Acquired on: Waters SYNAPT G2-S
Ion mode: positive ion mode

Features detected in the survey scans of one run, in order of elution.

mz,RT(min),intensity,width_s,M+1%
100.076,0.62,2.9e3,25,-
142.949,0.71,1.7e3,29,-
166.098,0.77,2.6e3,20,-
314.084,0.77,2.4e3,17,-
129.066,0.77,2.0e3,24,-
332.095,0.77,1.9e3,17,-
218.988,0.77,1.4e3,24,-
158.093,0.77,1.4e3,20,-
219.048,0.77,1.3e3,20,-
241.030,0.77,1.2e3,20,-
171.149,0.77,8.9e2,68,-
453.123,0.77,7.7e2,17,-
196.060,0.85,2.6e3,13,-
185.092,0.85,2.6e3,20,-
136.062,0.85,2.6e3,13,-
248.113,0.85,2.4e3,17,-
186.022,0.85,2.1e3,13,-
142.939,0.85,1.8e3,17,-
227.103,0.85,1.7e3,28,-
138.091,0.85,1.5e3,17,-
258.059,0.85,1.4e3,25,-
114.092,0.85,1.4e3,24,-
188.092,0.85,1.4e3,20,-
250.037,0.85,1.3e3,17,-
172.096,0.85,1.2e3,17,-
188.129,0.85,9.4e2,17,-
181.096,0.85,9.2e2,28,-
361.072,0.85,9.1e2,25,-
186.076,0.85,8.8e2,28,-
209.056,0.91,2.0e3,17,-
169.060,0.91,1.8e3,25,-
173.043,0.91,9.5e2,40,-
261.988,0.91,9.4e2,20,-
124.040,0.91,9.3e2,20,-
283.103,0.91,8.4e2,15,-
258.979,0.91,8.2e2,28,-
204.032,0.91,8.0e2,28,-
305.084,0.99,2.9e3,25,-
317.083,0.99,1.7e3,12,-
275.073,0.99,1.4e3,17,-
275.109,0.99,1.3e3,15,-
173.962,0.99,1.3e3,20,-
155.082,0.99,1.2e3,32,-
212.053,1.04,2.7e3,16,-
144.066,1.04,2.6e3,25,-
250.960,1.04,2.5e3,15,-
227.139,1.04,1.5e3,28,-
170.044,1.04,8.1e2,15,-
396.149,1.04,7.0e2,36,-
107.073,1.10,2.3e3,20,-
383.094,1.10,2.3e3,20,-
223.106,1.10,1.9e3,15,-
177.066,1.10,1.8e3,15,-
197.006,1.10,1.3e3,20,-
168.981,1.10,1.3e3,25,-
112.051,1.18,2.3e3,20,-
191.037,1.18,2.0e3,37,-
121.065,1.18,1.9e3,13,-
319.089,1.18,1.3e3,20,-
270.109,1.18,1.3e3,41,-
208.061,1.18,8.2e2,28,-
319.136,1.18,6.9e2,20,-
201.073,1.24,2.8e3,20,-
167.081,1.24,1.8e3,21,-
267.133,1.24,1.5e3,16,-
271.040,1.24,1.1e3,21,-
266.067,1.24,6.6e2,20,-
153.911,1.24,4.4e2,23,-
136.932,1.32,2.7e3,53,-
210.075,1.32,2.3e3,32,-
185.092,1.32,2.1e3,16,-
196.058,1.32,2.1e3,20,-
284.074,1.32,2.0e3,25,-
182.997,1.32,1.4e3,20,-
271.074,1.32,9.9e2,23,-
169.048,1.38,2.8e3,28,-
108.045,1.38,2.4e3,37,-
314.085,1.38,2.2e3,12,-
341.026,1.38,1.4e3,36,-
166.123,1.38,1.3e3,16,-
135.056,1.38,8.3e2,28,-
365.045,1.45,2.8e3,28,-
184.097,1.45,2.7e3,15,-
251.136,1.45,2.4e3,20,-
186.055,1.45,1.7e3,40,-
164.986,1.45,8.4e2,20,-
283.079,1.45,8.0e2,28,-
159.065,1.51,2.4e3,20,-
205.052,1.51,2.3e3,28,-
232.986,1.51,6.1e2,20,-
279.094,1.57,2.9e3,28,-
209.043,1.57,1.9e3,23,-
113.964,1.57,1.6e3,40,-
195.912,1.57,1.4e3,32,-
227.054,1.57,1.3e3,33,-
190.934,1.57,9.6e2,36,-
413.265,1.57,9.3e2,43,-
151.922,1.57,5.4e2,28,-
196.133,1.65,2.6e3,12,-
137.988,1.65,1.8e3,36,-
